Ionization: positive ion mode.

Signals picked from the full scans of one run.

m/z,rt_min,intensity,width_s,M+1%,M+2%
158.004,0.07,2.2e1,4,-,-
258.877,0.09,1.0e1,5,-,-
275.874,0.10,9.9e0,5,-,-
128.030,0.12,3.0e0,4,-,-
101.057,0.14,8.4e0,5,-,-
110.025,0.14,6.1e0,3,-,-
107.061,0.14,2.0e0,6,-,-
140.989,0.15,1.2e1,4,-,-
146.936,0.17,4.1e0,7,-,-
179.069,0.18,9.1e0,2,-,-
139.971,0.19,1.3e1,2,-,-
102.012,0.20,7.1e0,4,-,-
112.957,0.21,7.8e0,3,-,-
234.956,0.23,1.2e1,6,-,-
242.881,0.23,4.1e0,4,-,-
135.944,0.24,1.6e1,10,-,-
111.023,0.25,1.5e1,3,-,-
115.980,0.25,3.0e0,5,-,-
107.964,0.27,6.9e0,3,-,-
100.517,0.27,4.1e0,4,-,-
143.966,0.28,3.9e1,4,-,-
101.047,0.28,1.3e1,2,-,-
359.816,0.28,2.0e0,3,-,-
146.936,0.30,1.0e1,4,-,-
144.964,0.30,6.1e0,5,-,-
175.039,0.30,4.9e0,4,-,-
157.027,0.31,6.1e0,5,-,-
107.075,0.31,3.0e0,5,-,-
118.955,0.32,1.2e1,3,-,-
303.909,0.32,9.4e0,4,-,-
147.038,0.32,7.1e0,4,-,-
113.968,0.34,2.7e1,5,-,-
142.967,0.34,2.1e1,6,-,-
149.047,0.34,2.0e0,5,-,-
107.954,0.35,7.1e0,5,-,-
149.950,0.36,1.1e1,4,-,-
128.947,0.38,2.5e1,2,-,-
193.912,0.38,9.1e0,3,-,-
297.063,0.38,7.1e0,4,-,-
100.924,0.38,2.0e0,4,-,-
114.992,0.39,8.3e0,5,-,-
102.101,0.39,8.1e0,6,-,-
140.953,0.40,6.1e0,5,-,-
105.958,0.40,3.0e0,4,-,-
130.971,0.41,6.3e1,7,-,-
163.945,0.41,1.4e1,4,-,-
124.967,0.41,3.0e0,4,-,-
131.982,0.41,6.6e0,4,-,-
159.967,0.42,1.7e1,8,-,-
100.513,0.42,2.3e0,4,-,-
119.051,0.43,6.5e0,3,-,-
142.670,0.43,2.0e0,5,-,-
112.949,0.44,8.1e0,4,-,-
114.967,0.44,6.4e0,5,-,-
116.988,0.44,4.1e0,3,-,-
175.055,0.44,3.0e0,5,-,-
135.948,0.45,2.4e1,2,-,-
179.059,0.46,6.6e0,3,-,-
182.978,0.47,2.5e1,5,-,-
185.991,0.47,5.1e0,7,-,-
147.042,0.47,5.1e0,4,-,-
113.967,0.47,3.5e1,12,-,-
139.028,0.47,1.4e1,3,-,-
210.931,0.47,1.1e1,5,-,-
106.994,0.55,5.7e0,4,-,-
119.065,0.55,4.1e0,3,-,-
126.973,0.57,4.1e0,5,-,-
262.894,0.57,3.0e0,4,-,-
111.027,0.59,2.3e1,3,-,-
118.945,0.59,1.5e1,5,-,-
114.970,0.59,8.7e0,9,-,-
182.979,0.60,3.2e1,5,-,-
163.938,0.61,1.0e1,4,-,-
303.868,0.63,9.1e0,3,-,-
190.972,0.64,3.0e0,4,-,-
119.051,0.65,7.1e0,6,-,-
133.000,0.69,5.3e1,4,-,-
123.039,0.69,3.4e1,3,-,-
759.858,0.69,1.6e1,3,-,-
356.912,0.69,1.0e1,5,-,-
110.269,0.70,2.1e1,5,-,-
754.865,0.70,2.0e1,4,-,-
153.037,0.72,5.6e1,3,-,-
226.979,0.72,4.3e1,4,-,-
214.851,0.82,4.4e1,2,-,-
120.070,0.85,7.8e1,3,-,-
176.889,0.86,1.5e1,5,-,-
141.024,0.96,6.7e1,5,-,-
712.759,0.96,5.5e1,4,-,-
475.181,0.96,4.7e1,4,-,-
740.136,0.96,4.2e1,5,-,-
1568.378,0.96,3.0e1,3,-,-
837.130,0.97,8.5e1,2,-,-
102.056,0.98,1.8e1,6,-,-
843.147,1.00,3.1e1,4,-,-
162.081,1.00,2.5e1,3,-,-
177.039,1.01,6.4e1,4,-,-
875.076,1.01,3.0e1,4,-,-
435.020,1.01,3.0e1,5,-,-
838.083,1.01,1.6e1,5,-,-
553.039,1.02,3.1e1,3,-,-
128.948,1.07,1.4e1,5,-,-
286.914,1.07,8.1e0,3,-,-
740.166,1.07,8.1e0,4,-,-
157.016,1.09,4.0e1,3,-,-
433.010,1.09,2.5e1,4,-,-
541.043,1.09,5.1e0,4,-,-
603.042,1.10,1.2e1,3,-,-
130.056,1.13,5.3e1,10,-,-
836.120,1.13,7.1e0,2,-,-
147.076,1.15,5.2e1,4,-,-
340.101,1.15,2.8e1,5,-,-
199.023,1.19,3.6e1,5,-,-
134.045,1.19,2.6e1,5,-,-
433.026,1.19,2.2e1,4,-,-
572.065,1.20,4.3e1,4,-,-
454.010,1.20,5.1e0,5,-,-
111.026,1.21,1.9e1,3,-,-
367.080,1.21,1.0e1,3,-,-
130.052,1.22,3.0e1,6,-,-
119.046,1.22,8.5e0,6,-,-
396.038,1.24,5.1e1,4,-,-
154.973,1.24,1.2e1,6,-,-
263.015,1.26,6.2e1,3,-,-
128.947,1.26,1.9e1,5,-,-
135.956,1.26,4.5e0,4,-,-
433.027,1.27,2.0e1,3,-,-
490.173,1.28,2.5e1,5,-,-
154.969,1.28,7.1e0,5,-,-
114.975,1.29,1.5e1,7,-,-
141.964,1.29,6.2e1,3,-,-
277.027,1.29,4.1e1,6,-,-
113.964,1.35,2.1e1,7,-,-
115.048,1.35,9.1e0,2,-,-
462.951,1.37,1.5e1,4,-,-
169.013,1.38,7.1e1,6,-,-
111.031,1.38,2.4e1,7,-,-
158.965,1.39,6.6e1,10,-,-
125.029,1.39,2.0e1,3,-,-
143.961,1.39,1.9e1,4,-,-
285.923,1.39,1.1e1,4,-,-
133.037,1.41,5.5e1,5,-,-
141.014,1.43,1.6e1,4,-,-
179.052,1.44,4.3e1,7,-,-
104.053,1.44,2.0e1,3,-,-
139.030,1.44,1.9e1,3,-,-
149.943,1.45,7.1e0,4,-,-
251.075,1.45,6.0e1,4,-,-
118.084,1.45,1.4e1,3,-,-
114.976,1.46,7.4e0,5,-,-
147.095,1.48,1.3e1,5,-,-
222.062,1.49,8.3e1,2,-,-
391.983,1.51,2.6e1,4,-,-
175.028,1.51,6.9e1,4,-,-
201.955,1.51,4.3e1,4,-,-
589.068,1.51,2.1e1,5,-,-
155.037,1.53,4.8e1,3,-,-
130.971,1.56,4.1e1,6,-,-
111.027,1.56,2.3e1,3,-,-
158.967,1.57,7.1e1,6,11,-
113.966,1.57,2.0e1,8,-,-
148.080,1.60,1.2e1,5,-,-
130.053,1.61,5.0e1,3,-,-
215.010,1.62,2.5e1,4,-,-
142.959,1.62,9.0e0,5,-,-
119.055,1.63,9.3e0,6,-,-
120.071,1.64,6.4e0,6,-,-
142.952,1.67,1.0e1,2,-,-
165.047,1.67,7.1e0,3,-,-
147.038,1.67,6.1e0,5,-,-
113.960,1.68,2.2e1,3,-,-
154.986,1.68,1.4e1,3,-,-
114.969,1.69,2.0e1,4,-,-
117.936,1.69,9.1e0,4,-,-
163.943,1.71,9.1e0,7,-,-
322.586,1.72,2.5e1,5,-,-
149.949,1.72,8.1e0,6,-,-
176.983,1.72,8.1e0,4,-,-
143.957,1.73,2.8e1,5,-,-
365.117,1.73,2.5e1,3,-,-
101.045,1.73,1.1e1,5,-,-
157.048,1.73,9.1e0,4,-,-
114.962,1.74,1.2e1,5,-,-
128.948,1.75,2.4e1,5,-,-
143.964,1.75,2.2e1,5,-,-
139.020,1.75,1.8e1,3,-,-
185.947,1.78,6.1e0,4,-,-
260.984,1.78,1.0e1,7,-,-
130.969,1.83,5.9e1,16,-,-
337.105,1.83,2.2e1,4,-,-
102.096,1.85,5.1e0,7,-,-
139.956,1.85,4.1e0,3,-,-
182.975,1.87,1.8e1,5,-,-
183.085,1.88,7.7e1,4,-,-
111.023,1.88,2.5e1,8,-,-
112.958,1.88,4.1e0,4,-,-
217.950,1.89,4.8e1,4,-,-
102.018,1.89,1.5e1,4,-,-
139.022,1.89,1.5e1,4,-,-
289.978,1.89,8.8e1,2,-,-
